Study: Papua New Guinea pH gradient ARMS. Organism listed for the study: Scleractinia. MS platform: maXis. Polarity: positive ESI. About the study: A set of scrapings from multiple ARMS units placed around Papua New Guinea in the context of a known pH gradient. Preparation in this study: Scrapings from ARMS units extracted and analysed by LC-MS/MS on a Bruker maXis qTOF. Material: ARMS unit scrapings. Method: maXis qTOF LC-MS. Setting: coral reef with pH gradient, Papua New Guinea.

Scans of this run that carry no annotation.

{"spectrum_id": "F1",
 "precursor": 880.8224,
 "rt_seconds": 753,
 "mz": [158.9663,226.9512,286.9478,336.9364,349.2222,401.9394,430.9140,498.8752,540.8901,566.8895,582.8549,605.9013,608.8693,742.8980],
 "int": [34,100,18,26,18,19,20,19,31,22,19,22,28,19]}

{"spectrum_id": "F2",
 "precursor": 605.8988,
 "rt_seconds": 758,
 "mz": [46.9254,158.9645,197.9742,198.9784,200.9519,226.9509,265.9628,266.9511,298.9113,336.9281,539.3039,541.4088,569.8774,603.4276],
 "int": [24,44,24,14,77,90,100,17,15,15,15,14,16,23]}

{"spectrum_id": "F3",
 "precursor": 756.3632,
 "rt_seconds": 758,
 "mz": [158.9599,226.9498,265.9651,336.9253,362.9284,401.9337,420.8799,430.9134,446.8795,486.9146,498.9084,517.9092,537.9000,619.5231],
 "int": [43,100,23,34,72,35,25,36,21,25,50,24,21,34]}

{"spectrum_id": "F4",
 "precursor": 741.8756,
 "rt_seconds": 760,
 "mz": [158.9271,200.9540,226.9512,265.9623,266.0193,267.9737,294.9496,336.9292,364.9319,401.9404,402.9678,405.9148,430.9211,540.8763],
 "int": [24,39,53,100,18,18,17,53,17,32,17,22,22,27]}

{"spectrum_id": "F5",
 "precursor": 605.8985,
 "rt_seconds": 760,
 "mz": [129.9857,130.9902,158.9642,174.9339,197.9737,200.9492,226.9530,237.1569,243.9445,265.9642,267.9737,299.1077,404.9050,603.3961],
 "int": [17,15,25,17,52,100,65,18,24,93,19,17,18,27]}

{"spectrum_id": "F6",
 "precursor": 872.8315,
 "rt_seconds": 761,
 "mz": [158.9688,226.9506,227.9535,228.9540,294.9348,362.9230,430.9122,488.8861,498.9015,566.8987,634.8807,702.8566,770.8608,838.8467],
 "int": [23,100,23,21,19,37,42,18,28,18,26,30,16,19]}

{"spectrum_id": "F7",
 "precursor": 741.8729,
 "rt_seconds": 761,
 "mz": [158.9589,200.9469,200.9851,226.9503,226.9773,265.9619,333.9403,336.9241,362.9315,401.9431,404.9140,475.3401,640.8192,692.9269],
 "int": [22,19,18,100,21,31,21,54,30,21,18,13,17,15]}

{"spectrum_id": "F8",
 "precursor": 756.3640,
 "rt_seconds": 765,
 "mz": [158.9654,226.9481,253.1740,268.9641,336.9275,362.9231,363.9276,488.9612,498.8835,540.9022,566.9009,622.8759,676.8714,702.8616],
 "int": [23,100,17,14,18,43,15,15,26,16,25,15,19,14]}

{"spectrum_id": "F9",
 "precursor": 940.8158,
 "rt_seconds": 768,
 "mz": [158.9592,226.9500,270.9785,362.9194,409.2685,430.9152,498.8992,598.8640,634.8691,770.8577,871.7635,872.8803,876.8065,906.8380],
 "int": [21,100,12,39,12,22,13,14,13,14,14,14,12,13]}

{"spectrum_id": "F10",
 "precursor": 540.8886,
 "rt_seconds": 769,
 "mz": [90.9788,127.1375,135.0055,158.9660,191.1027,200.9519,226.9486,227.9762,243.9414,265.9601,271.9890,293.0666,336.9125,339.1555],
 "int": [12,13,15,18,11,100,13,11,12,19,12,14,12,12]}

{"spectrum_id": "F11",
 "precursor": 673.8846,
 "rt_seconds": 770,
 "mz": [200.9512,226.9510,227.9611,265.9627,268.9353,284.2686,311.9358,336.9249,351.1679,362.9294,378.9099,401.9305,446.8791,566.8731],
 "int": [45,100,24,73,15,22,21,29,15,21,18,15,15,16]}

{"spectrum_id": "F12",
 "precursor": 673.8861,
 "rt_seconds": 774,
 "mz": [129.9865,158.9718,197.9759,200.9506,226.9520,233.2323,265.9597,266.9724,316.1407,336.9299,337.0231,362.9251,401.9343,430.9275],
 "int": [15,22,17,69,100,15,91,17,20,64,18,16,24,21]}
